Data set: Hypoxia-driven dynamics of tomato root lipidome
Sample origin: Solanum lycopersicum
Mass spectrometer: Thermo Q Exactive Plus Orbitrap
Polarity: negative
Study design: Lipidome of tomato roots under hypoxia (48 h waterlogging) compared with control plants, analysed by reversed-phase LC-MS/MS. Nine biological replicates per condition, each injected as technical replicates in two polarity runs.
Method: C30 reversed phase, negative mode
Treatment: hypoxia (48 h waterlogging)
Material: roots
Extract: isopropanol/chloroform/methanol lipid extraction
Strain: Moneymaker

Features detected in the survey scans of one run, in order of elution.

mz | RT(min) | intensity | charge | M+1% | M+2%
547.362 | 15.93 | 8.1e4 | - | - | -
812.545 | 15.96 | 4.5e5 | 1 | 53 | -
989.642 | 15.96 | 2.8e5 | 1 | 60 | 24
690.508 | 15.96 | 2.4e5 | 1 | 32 | 8
597.189 | 15.96 | 2.0e5 | - | - | -
299.919 | 15.96 | 6.7e4 | - | - | -
142.928 | 16.01 | 3.5e5 | - | - | -
749.534 | 16.01 | 2.9e5 | 1 | 52 | 18
407.169 | 16.01 | 1.0e5 | - | - | -
261.914 | 16.01 | 8.2e4 | - | - | -
673.482 | 16.01 | 8.2e4 | - | - | -
112.998 | 16.01 | 7.3e4 | - | - | -
115.879 | 16.01 | 7.2e4 | - | - | -
158.909 | 16.01 | 6.3e4 | - | - | -
186.887 | 16.01 | 6.0e4 | - | - | -
340.860 | 16.01 | 5.3e4 | - | - | -
193.931 | 16.01 | 5.2e4 | - | - | -
226.978 | 16.04 | 3.6e5 | - | - | -
117.918 | 16.04 | 3.1e5 | - | - | -
342.855 | 16.04 | 2.1e5 | - | - | -
112.980 | 16.04 | 2.0e5 | - | - | -
341.857 | 16.04 | 1.6e5 | - | - | -
643.179 | 16.04 | 1.5e5 | - | - | -
162.892 | 16.04 | 1.4e5 | - | - | -
190.888 | 16.04 | 1.3e5 | - | - | -
221.878 | 16.04 | 1.2e5 | - | - | -
160.917 | 16.04 | 1.2e5 | - | - | -
160.892 | 16.04 | 1.2e5 | - | - | -
213.910 | 16.04 | 1.1e5 | - | - | -
118.935 | 16.04 | 1.0e5 | - | - | -
187.888 | 16.04 | 1.0e5 | - | - | -
156.894 | 16.04 | 9.7e4 | - | - | -
332.827 | 16.04 | 8.2e4 | - | - | -
583.137 | 16.04 | 7.8e4 | 1 | 30 | -
160.935 | 16.04 | 7.5e4 | - | - | -
190.921 | 16.04 | 6.9e4 | - | - | -
164.894 | 16.04 | 6.2e4 | - | - | -
189.888 | 16.04 | 6.1e4 | - | - | -
161.893 | 16.04 | 6.1e4 | - | - | -
333.856 | 16.04 | 5.9e4 | - | - | -
160.990 | 16.04 | 5.6e4 | - | - | -
146.938 | 16.04 | 5.5e4 | - | - | -
204.882 | 16.04 | 5.2e4 | - | - | -
335.856 | 16.04 | 5.1e4 | - | - | -
258.901 | 16.07 | 6.0e5 | - | - | -
113.925 | 16.07 | 5.8e5 | - | - | -
118.923 | 16.07 | 5.4e5 | - | - | -
189.920 | 16.07 | 4.9e5 | - | - | -
133.922 | 16.07 | 4.4e5 | 1 | 10 | -
114.933 | 16.07 | 3.7e5 | - | - | -
101.932 | 16.07 | 3.6e5 | 1 | 5 | 9
134.893 | 16.07 | 3.4e5 | - | - | -
222.878 | 16.07 | 3.2e5 | - | - | -
145.930 | 16.07 | 3.1e5 | - | - | -
200.858 | 16.07 | 2.6e5 | - | - | -
130.928 | 16.07 | 2.0e5 | - | - | -
219.878 | 16.07 | 1.9e5 | - | - | -
199.850 | 16.07 | 1.4e5 | - | - | -
303.899 | 16.07 | 1.3e5 | 1 | 23 | -
259.901 | 16.07 | 1.2e5 | - | - | -
134.921 | 16.07 | 1.1e5 | - | - | -
770.570 | 16.07 | 9.1e4 | 1 | 47 | -
336.856 | 16.07 | 9.0e4 | - | - | -
102.931 | 16.07 | 8.8e4 | - | - | -
101.923 | 16.07 | 8.8e4 | - | - | -
228.906 | 16.07 | 8.2e4 | - | - | -
136.890 | 16.07 | 8.0e4 | - | - | -
128.927 | 16.07 | 7.3e4 | - | - | -
206.883 | 16.07 | 7.3e4 | - | - | -
334.855 | 16.07 | 6.5e4 | - | - | -
878.628 | 16.07 | 6.3e4 | 1 | 57 | -
842.592 | 16.07 | 6.0e4 | - | - | -
343.853 | 16.07 | 6.0e4 | - | - | -
201.859 | 16.07 | 5.9e4 | - | - | -
629.127 | 16.07 | 5.3e4 | - | - | -
220.877 | 16.09 | 2.2e5 | - | - | -
112.946 | 16.09 | 1.8e5 | - | - | -
131.914 | 16.09 | 1.6e5 | - | - | -
101.940 | 16.09 | 9.0e4 | - | - | -
598.192 | 16.09 | 8.8e4 | 1 | 28 | -
257.909 | 16.09 | 8.2e4 | - | - | -
112.990 | 16.09 | 7.9e4 | - | - | -
115.924 | 16.09 | 7.6e4 | - | - | -
210.916 | 16.09 | 6.8e4 | - | - | -
158.969 | 16.09 | 6.2e4 | - | - | -
115.961 | 16.09 | 5.9e4 | - | - | -
115.916 | 16.09 | 5.9e4 | - | - | -
159.041 | 16.09 | 5.7e4 | - | - | -
115.880 | 16.09 | 5.7e4 | - | - | -
158.911 | 16.09 | 5.6e4 | - | - | -
127.039 | 16.12 | 1.1e5 | - | - | -
644.181 | 16.12 | 9.1e4 | - | - | -
792.577 | 16.15 | 4.4e5 | 1 | 40 | 12
145.050 | 16.15 | 3.4e5 | - | - | -
113.023 | 16.15 | 2.5e5 | - | - | -
719.534 | 16.15 | 7.5e4 | - | - | -
754.540 | 16.17 | 2.3e5 | 1 | 52 | 27
677.584 | 16.20 | 7.9e4 | 1 | 43 | -
951.626 | 16.23 | 7.3e4 | 1 | 58 | -
775.550 | 16.23 | 5.2e4 | 1 | 62 | -
